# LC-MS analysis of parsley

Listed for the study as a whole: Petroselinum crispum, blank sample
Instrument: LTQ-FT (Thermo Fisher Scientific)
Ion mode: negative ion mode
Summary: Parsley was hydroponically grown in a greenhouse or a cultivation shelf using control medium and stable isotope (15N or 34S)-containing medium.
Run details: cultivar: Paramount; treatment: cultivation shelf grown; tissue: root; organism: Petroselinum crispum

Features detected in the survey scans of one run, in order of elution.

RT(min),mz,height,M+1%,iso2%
78.72,775.243,1.1e4,-,-
78.72,843.104,9.4e3,-,-
78.72,517.721,9.2e3,-,-
78.79,803.422,1.0e5,45,-
78.79,311.222,1.0e5,15,-
78.79,417.203,1.9e4,-,-
78.79,583.286,1.4e4,-,-
78.79,373.213,9.8e3,-,-
78.79,433.198,6.7e3,-,-
78.86,838.394,3.0e4,43,-
78.86,1055.591,2.4e4,-,-
78.92,438.262,2.1e4,-,-
78.92,465.260,1.3e4,-,-
78.99,653.374,3.7e4,32,-
78.99,782.416,1.8e4,-,-
78.99,716.371,1.0e4,-,-
78.99,689.348,9.2e3,-,-
78.99,469.165,8.6e3,-,-
79.05,358.202,6.3e3,-,-
79.10,562.315,1.5e4,41,-
79.16,403.251,9.8e3,-,-
79.16,317.215,9.0e3,-,-
79.16,843.112,6.8e3,-,-
79.23,981.297,8.8e3,-,-
79.30,1267.417,1.1e4,73,-
79.30,698.347,8.3e3,-,-
79.34,1249.404,2.9e4,81,-
79.34,775.238,2.3e4,45,-
79.34,935.297,1.2e4,59,-
79.34,936.285,6.7e3,-,-
79.50,667.216,9.0e3,-,-
79.57,547.131,1.3e4,33,-
79.57,405.267,1.3e4,30,-
79.57,652.389,7.9e3,54,-
79.72,578.234,1.4e4,-,-
79.72,952.475,1.2e4,-,-
79.80,433.234,8.1e3,-,-
79.90,953.565,1.1e5,54,-
79.90,658.357,2.2e4,32,-
79.90,279.233,1.2e4,-,-
79.90,605.318,8.1e3,-,-
79.90,818.391,6.5e3,-,-
79.90,539.273,6.2e3,-,-
79.98,822.398,3.2e4,49,-
79.98,953.300,1.9e4,-,-
79.98,544.264,7.8e3,-,-
79.98,843.105,7.3e3,-,-
80.13,498.198,1.2e4,-,-
80.18,935.287,9.5e3,43,-
80.30,852.407,2.2e4,67,-
80.30,342.220,7.3e3,-,-
80.35,631.385,3.0e4,43,-
80.35,677.389,2.7e4,42,-
80.35,465.259,1.1e4,-,-
80.35,419.255,9.6e3,-,-
80.43,435.249,1.6e4,-,-
80.43,549.281,1.0e4,-,-
80.43,513.307,7.8e3,-,-
80.43,387.229,6.3e3,-,-
80.54,642.348,1.3e4,-,-
80.54,576.301,8.6e3,-,-
80.62,822.400,2.7e4,52,18
80.62,887.291,8.4e3,-,-
80.68,997.427,1.6e4,55,-
80.68,937.306,9.1e3,-,-
80.75,696.331,1.0e4,39,-
80.81,1249.402,3.0e4,76,-
80.81,653.374,2.1e4,38,-
80.81,782.417,8.7e3,55,-
80.81,689.347,6.8e3,-,-
80.81,1267.421,6.3e3,86,-
80.87,494.166,1.5e4,23,-
80.87,467.148,9.8e3,-,-
81.11,728.353,6.7e3,-,-
81.24,741.253,2.0e4,51,-
81.33,808.432,9.7e3,-,-
81.33,748.238,6.1e3,-,-
81.39,679.390,1.4e4,31,-
81.54,852.409,3.5e4,52,-
81.54,686.287,2.0e4,34,-
81.54,822.396,1.2e4,48,-
81.59,373.213,1.9e4,-,-
81.59,417.203,1.3e4,-,-
81.67,559.312,3.2e4,34,-
81.96,550.210,1.3e4,-,-
81.96,1265.399,7.0e3,65,-
82.07,390.174,7.6e4,22,-
82.15,711.239,1.6e4,-,-
82.15,245.082,1.2e4,-,-
82.15,973.282,9.1e3,-,-
82.20,698.348,1.6e4,-,-
82.20,271.228,7.8e3,-,-
82.20,605.150,7.1e3,-,-
82.27,360.181,2.5e4,-,-
82.35,421.262,3.0e4,25,-
82.35,453.272,1.7e4,29,-
82.35,452.277,1.6e4,-,-
82.35,407.284,1.5e4,23,-
82.35,357.246,1.4e4,20,-
82.35,359.262,9.1e3,-,-
82.35,435.241,8.3e3,-,-
82.35,522.308,7.2e3,-,-
82.35,411.235,6.6e3,-,-
82.35,225.062,6.6e3,-,-
82.42,403.252,2.0e4,19,-
82.42,229.181,1.6e4,-,-
82.42,310.114,1.5e4,-,-
82.42,391.288,1.4e4,27,-
82.42,405.268,1.2e4,-,-
82.42,490.319,1.1e4,-,-
82.42,389.272,9.0e3,-,-
82.42,488.305,8.3e3,-,-
82.42,486.288,8.1e3,-,-
82.42,474.325,7.0e3,-,-
82.42,389.237,6.7e3,-,-
82.42,375.256,6.4e3,-,-
82.50,358.202,2.3e4,-,-
82.50,285.207,1.0e4,-,-
82.50,331.246,9.3e3,-,-
82.50,243.196,8.3e3,-,-
82.50,518.277,6.7e3,-,-
82.50,563.142,6.7e3,-,-
82.67,967.423,8.0e3,-,-
82.80,500.275,1.4e4,-,-
82.80,505.254,7.7e3,-,-
82.85,647.367,9.3e4,34,8
82.85,417.239,9.2e4,24,-
82.85,882.512,5.0e4,53,-
82.85,554.301,2.5e4,36,33
82.85,623.191,2.0e4,-,-
82.85,746.410,1.9e4,36,-
82.85,407.211,1.6e4,-,-
82.85,748.511,7.7e3,-,-
82.85,279.233,7.0e3,-,-
82.85,941.607,6.6e3,-,-
82.85,112.868,6.3e3,-,-
82.91,504.309,1.0e5,32,6
82.91,434.229,1.9e4,-,-
82.91,632.317,1.6e4,-,-
82.91,652.346,1.5e4,-,-
82.91,840.503,1.4e4,-,-
82.91,750.211,8.0e3,-,-
82.91,562.075,7.6e3,-,-
82.91,748.648,7.2e3,-,-
82.91,1151.651,6.4e3,-,-
82.91,564.201,6.3e3,-,-
82.97,581.320,3.6e4,35,-
82.97,612.651,9.4e3,-,-
82.97,564.480,6.1e3,-,-
83.03,444.972,8.4e4,10,-
83.03,822.399,7.4e4,51,-
83.03,884.527,4.9e4,53,16
83.03,940.596,1.1e4,-,-
83.03,964.836,8.6e3,-,-
83.07,593.273,2.4e4,27,-
83.07,725.394,1.7e4,34,-
83.07,962.254,8.4e3,-,-
83.14,535.317,1.4e4,-,-
83.14,378.174,1.0e4,-,-
83.48,501.155,5.8e4,25,-
83.48,381.097,6.7e3,-,-
83.56,373.213,1.6e4,-,-
83.63,518.324,2.4e4,23,-
83.63,952.479,7.1e3,-,-
83.84,519.214,6.6e3,-,-
83.93,526.314,4.3e4,25,-
84.10,433.236,2.2e4,18,-
84.17,973.548,2.6e4,51,-
84.17,430.186,7.2e3,-,-
84.17,608.287,6.5e3,-,-
84.24,623.191,6.6e4,41,-
84.24,905.561,5.7e4,48,-
84.24,634.356,1.4e4,-,-
84.24,255.233,8.6e3,-,-
84.32,614.744,7.3e3,-,-
84.43,971.610,3.0e4,52,-
84.52,1039.601,8.5e3,-,-
84.61,389.244,4.7e4,23,-
84.61,406.235,9.9e3,-,-
84.61,379.215,6.2e3,-,-
84.69,1083.662,7.8e4,56,20
84.69,581.319,2.1e4,27,-
84.69,554.301,1.6e4,32,29
84.69,746.408,1.4e4,28,-
84.69,940.593,1.1e4,49,-
84.77,504.309,5.5e4,29,-
84.77,647.367,5.2e4,37,-
84.77,652.348,6.3e3,-,-
84.77,964.831,6.3e3,-,-
84.83,632.316,9.9e3,-,-
84.83,409.167,8.4e3,-,-
84.96,1249.402,2.0e4,-,-
84.96,565.207,6.9e3,-,-
85.02,478.294,3.3e4,28,-
85.09,906.553,1.4e4,-,-
85.15,518.325,1.8e4,-,-
85.15,820.522,1.0e4,68,-
85.15,860.550,8.5e3,-,-
85.20,404.219,6.8e4,22,-
85.20,377.200,6.6e4,23,32
